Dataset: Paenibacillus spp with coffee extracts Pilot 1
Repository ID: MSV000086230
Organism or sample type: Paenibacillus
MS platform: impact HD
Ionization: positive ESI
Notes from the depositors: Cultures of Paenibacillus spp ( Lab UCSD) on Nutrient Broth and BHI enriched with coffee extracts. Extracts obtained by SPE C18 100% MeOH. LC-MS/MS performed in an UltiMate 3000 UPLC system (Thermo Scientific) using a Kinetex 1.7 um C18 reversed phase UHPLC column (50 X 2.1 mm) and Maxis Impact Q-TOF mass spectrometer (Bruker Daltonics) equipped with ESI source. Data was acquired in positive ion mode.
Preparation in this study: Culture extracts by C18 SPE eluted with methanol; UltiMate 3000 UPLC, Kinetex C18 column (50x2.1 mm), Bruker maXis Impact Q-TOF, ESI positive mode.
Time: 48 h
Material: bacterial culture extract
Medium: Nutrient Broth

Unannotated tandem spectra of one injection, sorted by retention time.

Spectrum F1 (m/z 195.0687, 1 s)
strong (>30%): 138.042
medium (5-30%): 83.029 109.011 110.043 123.016 132.933 150.946 195.068
weak (<5%): 139.044 154.051

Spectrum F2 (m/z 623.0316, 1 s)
strong (>30%): 477.985 540.004 558.014 623.031
medium (5-30%): 331.944 393.963 413.970 415.967 455.982 475.989

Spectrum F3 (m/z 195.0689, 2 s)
strong (>30%): 138.042
medium (5-30%): 83.029 110.043 123.016 132.932 150.946 195.068
weak (<5%): 109.012 139.044 154.051

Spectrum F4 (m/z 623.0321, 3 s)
strong (>30%): 477.985 540.004 558.015 623.031
medium (5-30%): 331.944 393.963 413.970 415.966 455.982 475.989

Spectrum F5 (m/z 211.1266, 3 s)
strong (>30%): 70.031 98.032 138.104 154.051 211.125
medium (5-30%): 86.065 114.065 132.934 153.043 183.128

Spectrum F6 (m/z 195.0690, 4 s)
strong (>30%): 138.042
medium (5-30%): 83.029 110.044 123.017 132.933 150.946 195.069
weak (<5%): 72.904 109.012 154.050

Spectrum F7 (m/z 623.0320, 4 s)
strong (>30%): 477.985 540.004 558.015 623.032
medium (5-30%): 331.944 393.963 413.971 415.966 455.983 475.990

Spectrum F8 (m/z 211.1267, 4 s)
strong (>30%): 70.032 98.031 114.064 138.103 154.051 183.129 211.127
medium (5-30%): 132.934 153.043 155.133

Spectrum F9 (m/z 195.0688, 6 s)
strong (>30%): 138.042
medium (5-30%): 83.029 110.044 123.017 132.933 150.946 195.069
weak (<5%): 109.012 139.043 154.050

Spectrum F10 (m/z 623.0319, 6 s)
strong (>30%): 477.985 540.004 558.015 623.032
medium (5-30%): 331.944 393.964 413.971 415.967 455.983 475.989

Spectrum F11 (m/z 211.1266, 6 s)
strong (>30%): 70.031 98.030 138.104 154.051 183.129 211.126
medium (5-30%): 86.065 114.063 150.947 155.131

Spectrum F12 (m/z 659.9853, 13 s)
strong (>30%): 191.057 219.065
medium (5-30%): 177.005 186.975 200.023 207.032 235.042 268.902 268.985 290.108

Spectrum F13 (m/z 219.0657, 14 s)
strong (>30%): 104.078
medium (5-30%): 84.049 140.045 159.028 177.040
weak (<5%): 105.082 127.064 137.045 179.003 219.063

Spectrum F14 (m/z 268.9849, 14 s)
strong (>30%): 211.090
medium (5-30%): 86.029 98.031 110.044 120.054 141.042 165.081 183.093 210.106 212.093

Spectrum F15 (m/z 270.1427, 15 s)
strong (>30%): 211.090
medium (5-30%): 98.031 110.043 120.054 141.042 165.081 183.093 210.106 212.093 270.142

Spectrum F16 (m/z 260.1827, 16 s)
strong (>30%): 84.050 86.066 130.061 147.089
medium (5-30%): 85.053 98.031 125.045 129.077 155.059 199.089

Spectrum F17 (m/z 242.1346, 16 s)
strong (>30%): 141.042 170.047 225.107
medium (5-30%): 84.050 86.029 134.072 155.059 169.039 185.072 197.110

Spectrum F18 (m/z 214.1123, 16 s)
strong (>30%): 98.031 127.061 155.059
medium (5-30%): 70.032 84.050 85.009 113.008 214.112
weak (<5%): 136.037 156.061

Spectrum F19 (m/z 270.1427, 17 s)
strong (>30%): 211.090
medium (5-30%): 98.031 110.044 120.055 141.042 165.081 183.093 210.106 212.093 270.142

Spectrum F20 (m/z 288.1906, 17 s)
strong (>30%): 175.098
medium (5-30%): 70.032 86.066 112.060 116.044 130.072 156.091 158.070 271.163 288.191

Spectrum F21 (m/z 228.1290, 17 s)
strong (>30%): 98.031 125.045 141.078 154.051 169.076 209.111
medium (5-30%): 70.032 99.026 152.034 181.114

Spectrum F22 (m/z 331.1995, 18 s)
strong (>30%): 84.050 86.066 129.077 130.062 147.090 157.111 175.098
medium (5-30%): 70.032 112.059 331.199

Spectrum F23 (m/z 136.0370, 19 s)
strong (>30%): 119.009 136.037
medium (5-30%): 91.994 94.010
weak (<5%): 109.023 120.011

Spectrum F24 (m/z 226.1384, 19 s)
strong (>30%): 125.045 154.051 209.111
medium (5-30%): 70.032 84.050 98.031 112.048 126.049 153.043 181.113

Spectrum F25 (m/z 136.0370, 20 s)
strong (>30%): 119.009 136.037
medium (5-30%): 91.994 94.010
weak (<5%): 109.023 120.011

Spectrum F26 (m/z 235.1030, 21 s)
strong (>30%): 110.044 155.059 235.103
medium (5-30%): 70.032 82.021 83.029 84.049 93.015 127.061 162.081

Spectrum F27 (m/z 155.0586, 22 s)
strong (>30%): 70.032 82.034 127.061 155.059
medium (5-30%): 83.040 85.009 98.031 99.063
weak (<5%): 110.033 153.044

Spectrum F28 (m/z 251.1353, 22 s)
strong (>30%): 110.044 167.097 195.094
medium (5-30%): 98.031 125.045 178.113 194.110 251.135
weak (<5%): 70.032 196.097

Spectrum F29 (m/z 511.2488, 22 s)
strong (>30%): 127.061 155.059 187.088 357.168 511.252
medium (5-30%): 70.032 244.114 268.116 325.140 454.225

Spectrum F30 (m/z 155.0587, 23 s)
strong (>30%): 70.032 82.034 127.061 155.059
medium (5-30%): 85.008 98.031 99.063 110.033
weak (<5%): 83.040 153.043

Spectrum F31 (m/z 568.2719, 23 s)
strong (>30%): 127.061 155.059 244.114 414.192 568.272
medium (5-30%): 70.032 171.055 268.116 325.141 511.248

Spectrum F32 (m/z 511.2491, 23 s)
strong (>30%): 127.061 155.059 187.088 357.168 511.253
medium (5-30%): 70.032 129.077 244.115 268.117 454.225

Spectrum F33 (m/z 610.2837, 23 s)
strong (>30%): 127.061 155.059 189.068 286.127 610.284
medium (5-30%): 171.055 268.116 325.141 456.204 484.236

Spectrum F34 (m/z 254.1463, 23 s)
strong (>30%): 167.096 195.094
medium (5-30%): 70.031 98.031 110.043 125.045 152.084 169.112 196.097 197.109

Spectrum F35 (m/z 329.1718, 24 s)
strong (>30%): 120.054 127.061 155.059 166.065
medium (5-30%): 70.032 103.026 121.058 128.064 169.112
weak (<5%): 131.024

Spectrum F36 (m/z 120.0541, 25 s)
strong (>30%): 77.006 91.024 103.026
medium (5-30%): 95.019 102.018 104.027 105.015 118.039 120.054
weak (<5%): 65.005

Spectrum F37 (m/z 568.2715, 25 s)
strong (>30%): 70.032 127.061 155.059 187.088 244.114 414.192 568.273
medium (5-30%): 129.077 268.116 511.248

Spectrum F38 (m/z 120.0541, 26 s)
strong (>30%): 91.024 103.026
medium (5-30%): 77.006 95.019 102.018 104.028 105.016 118.038 120.054
weak (<5%): 81.001

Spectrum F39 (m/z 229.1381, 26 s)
strong (>30%): 70.032 86.065
medium (5-30%): 69.037 72.048 84.049 110.044 129.077
weak (<5%): 87.069 116.044 120.054

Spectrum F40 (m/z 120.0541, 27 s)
strong (>30%): 91.024 103.026
medium (5-30%): 77.007 78.012 95.019 102.017 104.030 105.016 118.038 120.054

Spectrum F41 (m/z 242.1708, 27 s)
strong (>30%): 84.050 113.080 120.054 141.078 152.120 197.146 225.143
medium (5-30%): 86.065 112.048 113.007

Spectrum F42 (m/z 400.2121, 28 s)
strong (>30%): 70.032 127.061 141.078 155.059 169.076 226.102 244.114 301.139
medium (5-30%): 198.105 245.117

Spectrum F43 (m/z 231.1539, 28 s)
strong (>30%): 70.032 86.066
medium (5-30%): 69.036 72.048 84.049 110.043
weak (<5%): 87.069 116.044 120.054 156.054

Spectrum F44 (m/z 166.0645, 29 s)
strong (>30%): 103.026 120.054
medium (5-30%): 70.032 77.006 91.024 93.040 104.029 121.057
weak (<5%): 79.023 98.031

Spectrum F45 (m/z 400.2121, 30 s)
strong (>30%): 70.032 127.061 141.078 155.059 169.076 169.112 226.102 244.114
medium (5-30%): 272.147 301.139

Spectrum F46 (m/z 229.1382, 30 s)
strong (>30%): 70.032 72.048 86.065
medium (5-30%): 71.035 84.013 84.050 110.043 116.044 181.078
weak (<5%): 183.093

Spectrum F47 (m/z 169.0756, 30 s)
strong (>30%): 70.032 98.031 169.076
medium (5-30%): 72.011 96.051 104.029 121.058 134.036 141.079 152.047

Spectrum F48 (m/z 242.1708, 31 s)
strong (>30%): 84.050 86.065 113.080 141.078 152.120 197.146 225.143
medium (5-30%): 112.048 113.007 120.055

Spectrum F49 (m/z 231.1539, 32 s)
strong (>30%): 70.032 72.048 86.066
medium (5-30%): 84.050 110.044 116.044 120.054 132.077 156.053
weak (<5%): 130.038

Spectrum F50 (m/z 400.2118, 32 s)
strong (>30%): 70.032 127.061 129.077 155.059 187.088 244.114
medium (5-30%): 110.044 141.078 169.112 226.102

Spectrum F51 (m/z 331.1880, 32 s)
strong (>30%): 72.048 129.077
medium (5-30%): 70.032 84.050 86.065 110.044 130.079 157.075 175.091 217.101

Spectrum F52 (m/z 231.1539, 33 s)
strong (>30%): 72.048 86.066
medium (5-30%): 70.032 84.050 107.021 110.044 116.043 120.055 129.077
weak (<5%): 87.068

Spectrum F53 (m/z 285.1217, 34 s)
strong (>30%): 110.044 120.054 212.101
medium (5-30%): 82.021 83.029 93.015 166.039 257.125 268.094 285.122

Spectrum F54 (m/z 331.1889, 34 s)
strong (>30%): 72.048 86.065 129.077
medium (5-30%): 70.032 84.049 110.043 116.043 175.095 185.145 217.101

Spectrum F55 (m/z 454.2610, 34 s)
strong (>30%): 127.061 129.077 155.059 215.122 244.114
medium (5-30%): 70.032 216.125 226.103 240.119 301.139

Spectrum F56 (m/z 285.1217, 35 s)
strong (>30%): 110.044 120.054 212.101
medium (5-30%): 82.021 83.029 93.015 166.040 257.125 268.095 285.122

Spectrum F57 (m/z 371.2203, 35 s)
strong (>30%): 84.050 86.065 129.077 130.061 147.089 197.110 371.220
medium (5-30%): 84.013 110.044 127.061

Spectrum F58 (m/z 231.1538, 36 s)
strong (>30%): 70.032 84.049 86.065 110.043 116.044
medium (5-30%): 72.047 107.021 120.054 129.076 156.055

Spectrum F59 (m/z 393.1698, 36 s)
strong (>30%): 86.029 120.054 189.068
medium (5-30%): 121.058 177.082 190.071
weak (<5%): 84.050 110.044 129.077 178.085

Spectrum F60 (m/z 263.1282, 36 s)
strong (>30%): 86.066
medium (5-30%): 69.036 70.032 84.049 104.025 110.043 120.055 129.077 133.007 150.036
